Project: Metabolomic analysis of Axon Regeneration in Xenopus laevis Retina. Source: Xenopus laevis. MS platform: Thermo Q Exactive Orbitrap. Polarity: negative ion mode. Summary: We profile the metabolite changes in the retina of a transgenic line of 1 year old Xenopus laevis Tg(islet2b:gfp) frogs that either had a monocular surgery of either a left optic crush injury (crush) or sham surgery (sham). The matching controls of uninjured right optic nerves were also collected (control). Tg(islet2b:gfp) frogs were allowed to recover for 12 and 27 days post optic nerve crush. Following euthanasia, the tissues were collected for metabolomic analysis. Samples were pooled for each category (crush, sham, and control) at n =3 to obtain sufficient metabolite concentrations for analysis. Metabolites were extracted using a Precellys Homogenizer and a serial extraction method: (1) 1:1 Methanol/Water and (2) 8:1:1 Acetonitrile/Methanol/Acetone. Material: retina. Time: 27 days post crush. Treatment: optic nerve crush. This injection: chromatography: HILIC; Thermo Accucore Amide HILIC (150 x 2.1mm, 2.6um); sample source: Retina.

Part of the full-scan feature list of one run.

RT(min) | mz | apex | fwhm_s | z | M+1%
0.87 | 206.7889 | 3.1e3 | 7 | - | -
0.87 | 218.8168 | 2.9e3 | 15 | - | -
0.87 | 315.8043 | 2.8e3 | 6 | - | -
0.87 | 188.9857 | 2.5e3 | 27 | - | -
0.87 | 215.0728 | 2.4e3 | 31 | - | -
0.87 | 182.8993 | 2.3e3 | 10 | - | -
0.87 | 166.0037 | 2.2e3 | 16 | - | -
0.87 | 177.8441 | 1.9e3 | 6 | - | -
0.87 | 271.1361 | 1.9e3 | 10 | - | -
0.92 | 187.0413 | 2.4e4 | 4 | - | -
0.92 | 201.0571 | 1.9e3 | 25 | - | -
0.94 | 82.9706 | 3.0e4 | 6 | - | -
1.01 | 224.8031 | 3.9e4 | 12 | - | -
1.01 | 421.2269 | 3.7e4 | 4 | 1 | 27
1.01 | 137.0081 | 3.5e4 | 4 | - | -
1.01 | 126.8799 | 3.2e4 | 4 | - | -
1.01 | 146.9377 | 2.9e4 | 4 | - | -
1.01 | 187.0413 | 2.8e4 | 7 | - | -
1.01 | 209.8333 | 2.8e4 | 4 | - | -
1.01 | 248.9604 | 2.7e4 | 4 | - | -
1.01 | 68.9944 | 2.6e4 | 4 | - | -
1.01 | 138.8591 | 2.5e4 | 6 | - | -
1.01 | 128.9585 | 2.4e4 | 4 | - | -
1.01 | 189.9309 | 2.1e4 | 4 | - | -
1.01 | 325.1844 | 1.9e4 | 4 | 1 | 22
1.01 | 128.8770 | 1.9e4 | 4 | - | -
1.01 | 265.1480 | 1.9e4 | 4 | - | -
1.01 | 182.8960 | 1.6e4 | 4 | - | -
1.01 | 258.9160 | 1.6e4 | 4 | - | -
1.01 | 336.8590 | 1.4e4 | 4 | - | -
1.01 | 139.0009 | 1.3e4 | 8 | - | -
1.01 | 129.9747 | 1.3e4 | 4 | - | -
1.01 | 316.9480 | 1.3e4 | 4 | - | -
1.01 | 136.9088 | 1.2e4 | 4 | - | -
1.01 | 311.1689 | 1.1e4 | 4 | - | -
1.01 | 257.8192 | 1.0e4 | 4 | - | -
1.01 | 179.9020 | 1.0e4 | 4 | - | -
1.01 | 235.9259 | 9.8e3 | 4 | - | -
1.01 | 157.8702 | 9.6e3 | 4 | - | -
1.01 | 171.8703 | 9.6e3 | 4 | - | -
1.01 | 168.8747 | 9.3e3 | 4 | - | -
1.01 | 326.8300 | 8.9e3 | 3 | - | -
1.01 | 192.9283 | 8.2e3 | 4 | - | -
1.01 | 196.9464 | 8.0e3 | 5 | - | -
1.01 | 384.9356 | 7.5e3 | 5 | - | -
1.01 | 339.2001 | 5.9e3 | 4 | - | -
1.01 | 264.9345 | 5.7e3 | 5 | - | -
1.01 | 335.8621 | 5.4e3 | 12 | - | -
1.01 | 211.0178 | 5.4e3 | 4 | - | -
1.01 | 208.9853 | 5.0e3 | 7 | - | -
1.01 | 157.8622 | 4.9e3 | 7 | - | -
1.01 | 325.8331 | 4.7e3 | 4 | - | -
1.01 | 182.9962 | 4.6e3 | 5 | - | -
1.01 | 145.9407 | 4.5e3 | 5 | - | -
1.01 | 245.9472 | 4.2e3 | 5 | - | -
1.01 | 326.9035 | 4.2e3 | 13 | - | -
1.01 | 159.8592 | 3.7e3 | 21 | - | -
1.01 | 122.9746 | 2.8e3 | 8 | - | -
1.01 | 352.8538 | 2.1e3 | 17 | - | -
1.02 | 789.3358 | 2.1e3 | 9 | - | -
1.09 | 180.9723 | 3.5e4 | 3 | - | -
1.09 | 138.8591 | 2.9e4 | 4 | - | -
1.09 | 186.0014 | 2.6e4 | 4 | - | -
1.09 | 128.9585 | 2.2e4 | 3 | - | -
1.09 | 196.8108 | 1.3e4 | 10 | - | -
1.09 | 107.9926 | 7.9e3 | 8 | - | -
1.09 | 191.8544 | 7.6e3 | 5 | - | -
1.09 | 138.9058 | 5.5e3 | 10 | - | -
1.09 | 327.8303 | 2.2e3 | 13 | - | -
1.09 | 287.7467 | 1.9e3 | 24 | - | -
1.11 | 102.9555 | 5.6e3 | 6 | - | -
1.13 | 247.8901 | 2.7e3 | 16 | - | -
1.13 | 87.7095 | 1.9e3 | 19 | - | -
1.15 | 68.9944 | 4.0e4 | 8 | - | -
1.15 | 128.9585 | 3.3e4 | 5 | - | -
1.15 | 138.8591 | 3.2e4 | 5 | - | -
1.15 | 126.8799 | 2.8e4 | 8 | - | -
1.15 | 146.9377 | 2.6e4 | 5 | - | -
1.15 | 157.8715 | 2.4e4 | 5 | - | -
1.15 | 189.9309 | 2.4e4 | 6 | - | -
1.15 | 210.0613 | 2.4e4 | 10 | - | -
1.15 | 255.8221 | 2.4e4 | 15 | - | -
1.15 | 221.8002 | 2.2e4 | 14 | - | -
1.15 | 135.9700 | 2.0e4 | 5 | - | -
1.15 | 226.9782 | 2.0e4 | 8 | - | -
1.15 | 258.9160 | 1.9e4 | 7 | - | -
1.15 | 107.9926 | 1.8e4 | 3 | - | -
1.15 | 182.8960 | 1.8e4 | 8 | - | -
1.15 | 139.0009 | 1.8e4 | 7 | - | -
1.15 | 128.8770 | 1.7e4 | 7 | - | -
1.15 | 82.9528 | 1.6e4 | 6 | - | -
1.15 | 231.9315 | 1.5e4 | 6 | - | -
1.15 | 226.8012 | 1.5e4 | 23 | - | -
1.15 | 157.8703 | 1.3e4 | 9 | - | -
1.15 | 332.0909 | 1.3e4 | 5 | 1 | 24
1.15 | 248.8870 | 1.2e4 | 6 | - | -
1.15 | 142.8957 | 1.1e4 | 8 | - | -
1.15 | 316.9480 | 1.1e4 | 7 | - | -
1.15 | 336.8590 | 1.1e4 | 9 | - | -
1.15 | 169.8731 | 1.1e4 | 6 | - | -
